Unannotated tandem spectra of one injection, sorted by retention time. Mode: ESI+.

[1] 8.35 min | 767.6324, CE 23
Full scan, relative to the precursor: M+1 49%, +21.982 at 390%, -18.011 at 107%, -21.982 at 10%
Ion m/z	I(rel)
184.0733	1.00
392.3239	0.91
391.3205	0.72
378.2771	0.27
185.0768	0.17
379.2795	0.17
378.3093	0.12
629.5877	0.11
710.5144	0.11
377.3051	0.09
711.5322	0.07
186.0777	0.05
392.2907	0.04
86.0966	0.04
102.1279	0.04
146.9820	0.04
628.5823	0.03
293.2856	0.03
251.7914	0.03
586.4868	0.03
515.9969	0.03
294.2869	0.03
164.0094	0.03
104.1024	0.02
658.1397	0.02
671.6317	0.02
91.0921	0.02

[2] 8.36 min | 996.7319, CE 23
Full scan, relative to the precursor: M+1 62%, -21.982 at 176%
Ion m/z	I(rel)
996.7319	1.00

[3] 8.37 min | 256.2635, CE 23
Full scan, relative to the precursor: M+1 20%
Ion m/z	I(rel)
256.2633	1.00

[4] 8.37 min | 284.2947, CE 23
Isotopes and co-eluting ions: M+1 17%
Ion m/z	I(rel)
284.2946	1.00

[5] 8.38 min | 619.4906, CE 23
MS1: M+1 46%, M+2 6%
Ion m/z	I(rel)
619.4894	1.00

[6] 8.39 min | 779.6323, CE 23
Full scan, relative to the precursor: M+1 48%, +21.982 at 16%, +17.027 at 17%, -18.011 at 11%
Ion m/z	I(rel)
184.0732	1.00
779.6347	0.23
736.5339	0.02
638.6120	0.01
185.0770	0.01

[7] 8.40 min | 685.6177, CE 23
Ion m/z	I(rel)
430.0889	1.00
429.0889	0.70
431.0866	0.48
355.0698	0.47
356.0704	0.41
359.0287	0.35
587.5007	0.31
360.0294	0.29
88.1121	0.20
239.0956	0.20
565.5181	0.18
357.0683	0.17
221.0838	0.16
341.0176	0.16
342.0186	0.10
240.0956	0.09
361.0267	0.09
225.0431	0.09
299.0614	0.08
295.1041	0.08
222.0853	0.07
300.0619	0.06
73.0465	0.06
296.1037	0.05
286.0100	0.04
490.0523	0.04
372.1046	0.04
91.0573	0.04
223.0630	0.04
491.0573	0.04
120.9663	0.04
140.8134	0.04
101.0809	0.03

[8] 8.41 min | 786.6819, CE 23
Ion m/z	I(rel)
184.0732	1.00
606.6179	0.18
624.6279	0.09
645.5823	0.01
284.2950	0.01

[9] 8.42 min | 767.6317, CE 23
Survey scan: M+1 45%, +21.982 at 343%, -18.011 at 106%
Ion m/z	I(rel)
184.0733	1.00
767.6392	0.27
724.5332	0.06
582.5496	0.04
185.0771	0.03
164.0085	0.02
391.3217	0.01

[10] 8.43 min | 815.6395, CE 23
Ion m/z	I(rel)
184.0732	1.00
185.0768	0.18
186.0776	0.05
797.6791	0.01

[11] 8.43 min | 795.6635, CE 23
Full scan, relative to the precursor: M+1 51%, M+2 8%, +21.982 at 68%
Ion m/z	I(rel)
184.0733	1.00
795.6677	0.24
185.0768	0.04

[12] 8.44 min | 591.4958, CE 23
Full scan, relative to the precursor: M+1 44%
Ion m/z	I(rel)
591.4963	1.00
313.2725	0.01

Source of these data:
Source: Homo sapiens
Instrument: Thermo Orbitrap Exploris 240
Preparation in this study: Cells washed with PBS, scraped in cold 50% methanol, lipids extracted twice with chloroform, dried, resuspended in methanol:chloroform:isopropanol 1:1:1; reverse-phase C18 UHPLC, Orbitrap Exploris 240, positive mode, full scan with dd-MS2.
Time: 24 hours post infection
Material: cultured fibroblast cells
Treatment: HCMV infection (TB40/E-GFP)
Strain: HFF-hTERT fibroblasts
Title: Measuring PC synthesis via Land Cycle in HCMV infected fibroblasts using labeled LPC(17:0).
